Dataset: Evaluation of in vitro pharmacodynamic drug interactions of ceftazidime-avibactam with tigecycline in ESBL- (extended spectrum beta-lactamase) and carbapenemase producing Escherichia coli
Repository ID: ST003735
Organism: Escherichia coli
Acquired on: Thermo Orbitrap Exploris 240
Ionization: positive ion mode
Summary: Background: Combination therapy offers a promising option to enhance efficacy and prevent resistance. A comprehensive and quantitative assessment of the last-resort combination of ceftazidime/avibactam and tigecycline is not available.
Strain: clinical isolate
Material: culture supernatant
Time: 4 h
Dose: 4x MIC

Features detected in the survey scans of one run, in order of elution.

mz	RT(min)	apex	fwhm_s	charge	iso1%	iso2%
123.092	1.77	4.9e5	6	-	-	-
881.606	1.79	1.4e6	7	1	55	-
351.155	1.79	7.2e5	5	-	-	-
156.113	1.79	6.7e5	6	-	-	-
129.066	1.79	5.4e5	6	-	-	-
245.192	1.80	1.1e6	19	-	-	-
560.401	1.80	1.0e6	17	1	39	-
516.339	1.82	8.1e5	10	-	-	-
360.159	1.83	5.4e6	9	1	16	4
604.337	1.83	1.9e6	9	1	30	-
227.081	1.83	1.9e6	5	-	-	-
167.118	1.83	9.0e5	14	-	-	-
71.085	1.83	6.1e5	4	-	-	-
175.108	1.83	6.0e5	16	-	-	-
483.260	1.83	4.9e5	8	-	-	-
272.160	1.85	2.6e6	15	1	14	-
459.260	1.85	1.3e6	27	-	-	-
179.118	1.85	1.1e6	6	-	-	-
192.102	1.85	1.0e6	8	-	-	-
602.285	1.85	9.8e5	9	1	33	-
599.376	1.85	5.3e5	12	-	-	-
218.102	1.86	1.7e6	12	-	-	-
122.073	1.86	1.4e6	5	-	-	-
489.274	1.86	8.6e5	6	-	-	-
251.139	1.86	6.1e5	41	-	-	-
511.332	1.86	5.0e5	22	-	-	-
137.107	1.88	2.0e6	6	-	-	-
754.506	1.88	5.9e5	13	-	-	-
541.407	1.88	5.8e5	6	-	-	-
101.107	1.89	1.9e6	6	-	-	-
212.103	1.89	1.0e6	5	-	-	-
756.522	1.89	9.7e5	15	1	43	-
400.255	1.89	9.4e5	8	-	-	-
378.148	1.89	8.4e5	6	-	-	-
352.132	1.89	7.6e5	7	-	-	-
463.289	1.91	2.2e6	16	1	26	-
323.139	1.91	1.6e6	6	1	23	-
195.076	1.91	1.4e6	6	-	-	-
149.107	1.91	1.3e6	7	-	-	-
492.289	1.91	8.3e5	36	-	-	-
320.124	1.92	5.3e6	7	1	19	-
105.070	1.92	4.8e6	5	1	9	-
122.096	1.92	4.2e6	5	1	12	-
473.275	1.92	2.4e6	12	1	32	-
510.328	1.92	1.7e6	25	-	-	-
479.263	1.92	1.5e6	14	1	29	-
691.449	1.92	8.6e5	10	1	41	-
338.205	1.92	6.6e5	15	-	-	-
564.302	1.92	6.3e5	6	-	-	-
631.438	1.92	5.9e5	14	-	-	-
558.349	1.92	5.5e5	15	-	-	-
471.281	1.92	5.5e5	16	-	-	-
302.113	1.94	1.9e6	7	1	18	-
378.238	1.94	1.0e6	8	-	-	-
590.329	1.94	9.0e5	12	1	41	-
434.240	1.94	7.3e5	8	-	-	-
262.097	1.94	5.9e5	5	-	-	-
667.401	1.94	5.9e5	11	-	-	-
227.103	1.96	3.7e6	7	1	14	-
317.134	1.96	2.5e6	18	1	16	-
487.312	1.96	1.2e6	12	1	28	-
582.312	1.96	1.1e6	9	1	29	-
341.190	1.96	7.8e5	17	-	-	-
315.210	1.96	7.7e5	24	-	-	-
503.217	1.96	5.6e5	13	-	-	-
198.132	1.96	5.3e5	9	-	-	-
615.407	1.96	5.0e5	19	-	-	-
584.364	1.97	3.9e6	9	1	36	-
360.213	1.97	1.6e6	80	-	-	-
507.242	1.97	1.2e6	9	1	20	-
681.417	1.97	1.1e6	7	1	27	-
175.086	1.97	8.5e5	6	-	-	-
473.296	1.97	8.3e5	12	1	37	-
519.244	1.97	6.8e5	13	-	-	-
245.149	1.99	5.0e6	14	1	11	-
120.081	1.99	1.5e6	17	-	-	-
399.260	1.99	1.0e6	42	-	-	-
201.160	1.99	5.9e5	11	-	-	-
231.162	1.99	5.3e5	9	-	-	-
340.186	2.00	4.3e6	18	-	-	-
305.170	2.00	8.6e5	17	-	-	-
251.157	2.00	6.5e5	22	-	-	-
410.170	2.00	5.1e5	8	-	-	-
226.118	2.03	7.1e5	7	-	-	-
587.384	2.03	7.1e5	8	-	-	-
113.107	2.03	5.1e5	8	-	-	-
440.181	2.05	1.5e6	10	1	30	-
298.176	2.05	1.3e6	11	-	-	-
339.166	2.05	1.0e6	15	-	-	-
314.171	2.05	9.4e5	15	-	-	-
97.076	2.05	8.6e5	6	-	-	-
251.143	2.05	8.2e5	11	-	-	-
87.100	2.05	7.6e5	21	-	-	-
371.207	2.05	5.9e5	9	-	-	-
324.203	2.05	5.6e5	7	-	-	-
390.177	2.05	5.5e5	6	-	-	-
321.111	2.05	5.2e5	7	-	-	-
378.213	2.05	5.0e5	23	-	-	-
323.139	2.06	1.4e6	7	-	-	-
273.127	2.06	1.2e6	9	-	-	-
594.397	2.08	5.5e6	11	1	42	-
671.469	2.08	3.8e6	19	1	38	-
366.236	2.08	3.6e6	11	-	-	-
659.469	2.08	3.6e6	16	1	38	12
719.469	2.08	1.2e6	7	1	48	-
216.142	2.08	6.7e5	39	-	-	-
383.213	2.08	5.1e5	7	-	-	-
572.401	2.10	6.7e6	13	1	32	-
588.432	2.10	3.8e6	11	1	33	-
574.417	2.10	3.5e6	10	1	33	-
709.482	2.10	3.0e6	7	1	38	12
165.102	2.10	1.7e6	8	-	-	-
326.244	2.10	7.7e5	10	-	-	-
606.387	2.10	6.4e5	11	-	-	-
76.389	2.10	5.6e5	7	-	-	-
293.113	2.11	3.0e6	7	1	18	-
345.251	2.11	2.5e6	10	-	-	-
120.065	2.11	1.8e6	192	-	-	-
269.186	2.11	6.9e5	11	-	-	-
86.064	2.11	6.6e5	10	-	-	-
346.143	2.11	6.6e5	17	-	-	-
679.437	2.11	5.9e5	12	-	-	-
585.433	2.11	5.7e5	9	-	-	-
681.451	2.11	5.6e5	7	-	-	-
608.401	2.11	5.3e5	11	-	-	-
185.165	2.13	3.6e6	12	1	13	-
382.210	2.13	3.1e6	9	-	-	-
86.095	2.13	2.6e6	14	-	-	-
212.103	2.13	1.3e6	7	-	-	-
277.122	2.13	9.4e5	6	-	-	-
725.456	2.13	6.4e5	7	-	-	-
70.065	2.14	3.7e6	97	-	-	-
228.418	2.14	8.8e5	6	-	-	-
367.239	2.14	7.9e5	11	-	-	-
247.111	2.14	6.5e5	13	-	-	-
247.144	2.14	5.4e5	11	-	-	-
120.081	2.16	2.0e6	10	-	-	-
707.467	2.16	1.8e6	8	1	43	-
622.416	2.16	9.4e5	15	1	31	-
352.132	2.16	5.7e5	8	-	-	-
342.220	2.17	8.6e5	9	-	-	-
170.081	2.17	7.2e5	10	-	-	-
346.233	2.17	5.1e5	23	-	-	-
196.144	2.17	5.1e5	12	-	-	-
171.149	2.19	1.2e6	36	-	-	-
251.143	2.19	1.1e6	11	-	-	-
106.050	2.19	7.5e5	10	-	-	-
461.242	2.19	7.4e5	20	-	-	-
72.081	2.20	4.2e6	6	-	-	-
392.181	2.20	3.7e6	10	1	24	-
70.064	2.20	3.4e6	9	-	-	-
277.122	2.20	1.8e6	7	-	-	-
102.102	2.20	1.7e6	5	-	-	-
364.220	2.20	1.7e6	13	-	-	-
183.149	2.20	1.5e6	13	1	20	-
374.228	2.20	1.0e6	47	-	-	-
705.451	2.20	1.0e6	7	-	-	-
251.158	2.20	8.9e5	25	-	-	-
123.091	2.20	8.7e5	13	-	-	-
233.174	2.20	6.7e5	7	-	-	-
85.560	2.20	6.6e5	7	-	-	-
365.207	2.20	6.4e5	14	-	-	-
144.065	2.20	4.9e5	32	-	-	-
669.453	2.22	3.2e6	11	-	-	-
343.236	2.22	3.2e6	9	-	-	-
657.454	2.22	2.9e6	12	1	41	-
211.144	2.22	2.8e6	18	1	12	-
592.381	2.22	1.4e6	10	1	32	-
380.194	2.22	1.1e6	13	-	-	-
470.297	2.22	1.0e6	45	1	28	-
228.416	2.22	8.1e5	13	-	-	-
102.055	2.22	7.9e5	28	-	-	-
780.521	2.22	7.0e5	11	1	34	-
279.159	2.22	6.2e5	6	-	-	-
303.155	2.22	6.0e5	16	-	-	-
570.385	2.23	1.3e6	8	1	31	-
219.080	2.23	8.7e5	9	-	-	-
369.213	2.23	8.2e5	15	-	-	-
323.139	2.23	7.6e5	7	-	-	-
279.180	2.23	6.6e5	7	-	-	-
289.154	2.25	4.3e6	8	1	23	-
120.081	2.25	3.5e6	11	1	8	-
130.050	2.25	1.7e6	84	-	-	-
74.060	2.25	7.1e5	140	-	-	-
106.050	2.25	6.9e5	64	-	-	-
303.170	2.25	5.8e5	8	-	-	-
647.375	2.25	5.3e5	6	-	-	-
710.444	2.25	5.1e5	7	-	-	-
408.249	2.27	1.9e6	10	-	-	-
306.144	2.27	1.7e6	10	-	-	-
215.102	2.27	1.2e6	14	-	-	-
231.164	2.27	7.7e5	14	-	-	-
233.176	2.27	7.6e5	16	-	-	-
280.167	2.27	5.5e5	10	-	-	-
231.163	2.28	1.3e6	18	-	-	-
251.141	2.28	1.3e6	18	-	-	-
271.165	2.28	1.3e6	11	-	-	-
670.457	2.28	1.2e6	15	-	-	-
229.147	2.28	6.9e5	13	-	-	-
136.062	2.30	1.5e6	8	-	-	-
289.139	2.30	1.1e6	6	-	-	-
231.178	2.30	9.7e5	27	-	-	-
768.521	2.30	8.1e5	11	1	54	-
482.297	2.31	1.4e6	11	-	-	-
410.171	2.31	1.0e6	8	1	24	-
135.091	2.31	8.8e5	16	-	-	-
362.210	2.31	5.0e5	14	-	-	-
300.155	2.33	2.1e6	12	-	-	-
539.285	2.33	5.7e5	9	-	-	-
377.145	2.34	9.6e5	7	-	-	-
229.161	2.34	6.0e5	22	-	-	-
337.223	2.36	8.5e5	12	-	-	-
546.386	2.36	6.4e5	22	-	-	-
331.150	2.36	6.4e5	13	-	-	-
259.129	2.36	6.3e5	11	-	-	-
489.235	2.36	4.9e5	9	-	-	-
514.323	2.37	2.0e6	32	1	30	-
449.273	2.37	9.9e5	10	1	30	-
114.102	2.37	4.9e5	4	-	-	-
139.050	2.39	3.1e6	8	-	-	-
277.118	2.39	3.0e6	12	1	15	-
132.065	2.39	1.7e6	183	-	-	-
754.506	2.39	1.5e6	11	1	40	-
378.238	2.39	1.0e6	11	-	-	-
303.191	2.39	9.9e5	9	-	-	-
677.434	2.39	8.2e5	12	1	38	-
74.096	2.39	7.0e5	13	-	-	-
374.171	2.39	6.5e5	14	-	-	-
356.265	2.39	6.3e5	12	-	-	-
465.247	2.39	5.6e5	8	-	-	-
505.302	2.41	5.2e6	14	1	30	-
360.193	2.41	1.4e6	24	-	-	-
544.333	2.41	1.1e6	20	-	-	-
553.229	2.41	7.0e5	7	-	-	-
99.092	2.42	4.8e6	6	-	-	-
604.333	2.42	7.4e5	13	1	36	-
521.297	2.42	6.3e5	9	1	45	-
306.108	2.44	2.3e6	6	1	23	-
268.104	2.44	1.6e6	8	-	-	-
288.098	2.44	1.5e6	6	-	-	-
245.237	2.44	8.8e5	16	-	-	-
245.199	2.44	7.7e5	21	-	-	-
228.418	2.44	6.8e5	32	-	-	-
659.433	2.44	6.0e5	36	-	-	-
132.102	2.45	5.9e6	15	-	-	-
550.286	2.45	1.8e6	6	1	34	-
245.163	2.45	5.3e5	8	-	-	-
120.081	2.47	1.6e6	9	-	-	-
61.297	2.47	1.0e6	21	-	-	-
323.139	2.47	8.5e5	7	1	21	-
525.375	2.47	8.0e5	7	-	-	-
229.149	2.47	6.9e5	20	-	-	-
99.092	2.48	6.5e6	5	1	7	-
246.183	2.48	3.7e6	17	1	11	-
572.401	2.48	2.8e6	12	1	40	-
305.149	2.48	1.2e6	9	1	26	-
489.364	2.48	1.2e6	8	1	22	-
537.375	2.48	1.2e6	6	-	-	-
87.100	2.48	1.1e6	15	-	-	-
426.307	2.48	7.3e5	6	-	-	-
228.416	2.48	6.8e5	16	-	-	-
561.404	2.48	6.2e5	18	-	-	-
376.223	2.50	3.1e6	13	1	24	-
358.208	2.50	1.3e6	9	-	-	-
231.158	2.50	5.5e5	18	-	-	-
657.396	2.51	2.1e6	14	1	34	-
118.122	2.51	1.5e6	10	-	-	-
559.389	2.51	5.9e5	11	-	-	-
562.380	2.51	5.9e5	20	-	-	-
511.360	2.51	5.3e5	7	-	-	-
610.355	2.51	5.1e5	22	-	-	-
461.273	2.53	1.4e6	17	-	-	-
245.196	2.53	9.8e5	25	-	-	-
477.247	2.53	7.6e5	16	-	-	-
580.382	2.53	6.2e5	10	-	-	-
657.455	2.54	1.5e6	15	1	55	-
505.229	2.54	8.0e5	14	-	-	-
332.331	2.56	5.5e6	38	-	-	-
132.102	2.56	5.4e6	43	-	-	-
245.194	2.56	4.2e6	18	-	-	-
227.139	2.56	3.2e6	16	1	12	-
252.147	2.56	3.0e6	35	1	12	-
199.144	2.56	2.9e6	65	1	11	-
304.300	2.56	2.5e6	32	-	-	-
287.160	2.56	2.0e6	25	1	14	-
415.255	2.56	1.8e6	72	1	24	-
560.401	2.56	1.7e6	22	-	-	-
558.385	2.56	1.6e6	15	-	-	-
392.192	2.56	1.4e6	7	1	20	-
209.128	2.56	1.1e6	19	-	-	-
576.396	2.56	9.6e5	13	1	25	-
258.144	2.56	9.5e5	20	-	-	-
89.042	2.56	9.3e5	7	-	-	-
570.349	2.56	8.5e5	20	-	-	-
231.158	2.56	6.0e5	7	-	-	-
590.354	2.56	5.5e5	22	-	-	-
62.788	2.56	5.2e5	9	-	-	-
137.046	2.58	6.4e6	4	-	-	-
268.129	2.58	3.5e6	8	1	12	-
574.417	2.58	1.3e6	14	-	-	-
566.365	2.58	1.2e6	15	1	37	-
245.239	2.58	7.6e5	12	-	-	-
123.084	2.58	5.6e5	37	-	-	-
273.132	2.58	5.1e5	15	-	-	-
740.490	2.59	2.2e6	13	1	38	-
851.558	2.59	7.6e5	7	1	42	-
435.257	2.59	7.5e5	7	-	-	-
94.065	2.59	6.9e5	7	-	-	-
251.157	2.62	1.4e6	34	-	-	-
306.108	2.62	8.7e5	8	-	-	-
328.208	2.62	8.1e5	19	-	-	-
228.171	2.64	1.4e6	13	-	-	-
186.102	2.64	6.7e5	7	-	-	-
366.179	2.65	9.2e5	18	-	-	-
251.204	2.65	4.9e5	32	-	-	-
183.113	2.67	1.5e6	18	-	-	-
498.328	2.67	7.4e5	10	-	-	-
385.281	2.67	6.4e5	9	-	-	-
578.365	2.68	3.1e6	25	1	31	-
643.438	2.68	3.0e6	35	-	-	-
766.506	2.68	2.5e6	18	1	46	-
251.141	2.68	1.5e6	24	-	-	-
251.142	2.68	1.3e6	17	-	-	-
328.212	2.68	1.3e6	18	-	-	-
715.422	2.68	9.2e5	17	-	-	-
677.420	2.68	6.7e5	10	-	-	-
663.406	2.68	4.9e5	15	-	-	-
293.113	2.70	3.2e6	11	1	17	-
457.229	2.70	2.1e6	13	1	32	-
329.220	2.70	2.1e6	14	-	-	-
90.055	2.70	2.1e6	85	-	-	-
468.245	2.70	1.1e6	16	-	-	-
255.170	2.70	8.3e5	19	-	-	-
87.100	2.70	6.9e5	13	-	-	-
259.111	2.70	6.8e5	12	-	-	-
109.076	2.70	4.9e5	13	-	-	-
229.118	2.71	5.2e6	14	1	13	-
169.133	2.71	7.4e5	17	-	-	-
121.076	2.71	5.1e5	8	-	-	-
229.147	2.73	7.6e5	38	-	-	-
653.386	2.73	5.8e5	16	1	50	-
521.224	2.74	1.0e6	7	1	32	-
326.171	2.76	1.6e6	19	1	16	-
328.233	2.78	1.5e6	13	-	-	-
644.441	2.78	1.1e6	33	-	-	-
180.149	2.78	5.8e5	8	-	-	-
281.177	2.78	5.6e5	4	-	-	-
210.112	2.78	5.2e5	13	-	-	-
245.149	2.79	1.1e6	24	-	-	-
657.442	2.79	1.1e6	15	-	-	-
254.117	2.79	9.4e5	32	-	-	-
166.072	2.79	9.1e5	7	-	-	-
557.373	2.79	6.8e5	37	-	-	-
360.195	2.82	4.6e6	13	1	20	7
61.040	2.82	1.3e6	7	-	-	-
687.409	2.82	5.4e5	15	-	-	-
556.370	2.84	1.9e6	38	-	-	-
124.039	2.84	1.1e6	17	-	-	-
539.318	2.84	1.1e6	19	-	-	-
231.164	2.84	7.0e5	6	-	-	-
253.154	2.84	5.5e5	17	-	-	-
60.044	2.85	8.6e5	88	-	-	-
70.065	2.87	2.7e6	7	-	-	-
288.098	2.87	9.5e5	6	-	-	-
749.407	2.87	7.6e5	12	1	70	-
272.139	2.87	6.4e5	13	-	-	-
306.108	2.89	1.9e6	6	1	25	-
558.328	2.89	1.7e6	19	1	35	-
120.081	2.89	1.7e6	12	-	-	-
247.119	2.89	1.5e6	16	-	-	-
251.142	2.89	1.4e6	15	-	-	-
156.113	2.89	1.2e6	8	-	-	-
554.281	2.89	4.9e5	20	-	-	-
164.071	2.92	5.7e5	10	-	-	-
151.086	2.93	5.3e5	9	-	-	-
228.419	2.93	4.9e5	11	-	-	-
128.070	2.95	5.9e5	43	-	-	-
721.387	2.96	1.3e6	17	1	38	-
701.407	2.96	1.1e6	23	1	44	-
741.429	2.96	7.6e5	11	1	44	32
240.102	2.98	5.7e6	11	1	15	-
408.249	2.98	5.1e6	12	1	24	-
378.213	2.98	1.4e6	22	1	24	-
267.162	2.98	7.1e5	9	-	-	-
721.448	2.98	7.1e5	12	1	56	-
265.144	2.98	5.8e5	10	-	-	-
261.090	2.99	3.5e6	18	1	12	-
644.376	2.99	1.3e6	10	1	44	-
245.128	2.99	8.8e5	12	-	-	-
350.207	3.01	4.2e6	12	1	21	-
120.081	3.01	2.9e6	15	1	9	-
513.268	3.01	8.8e5	11	1	36	-
362.211	3.01	7.3e5	13	1	23	-
719.433	3.01	5.8e5	14	-	-	-
607.380	3.02	7.6e5	20	-	-	-
580.370	3.02	7.5e5	13	1	34	-
206.117	3.02	6.0e5	12	-	-	-
493.227	3.02	5.2e5	22	-	-	-
445.302	3.04	2.1e6	14	1	23	-
85.076	3.04	1.2e6	8	-	-	-
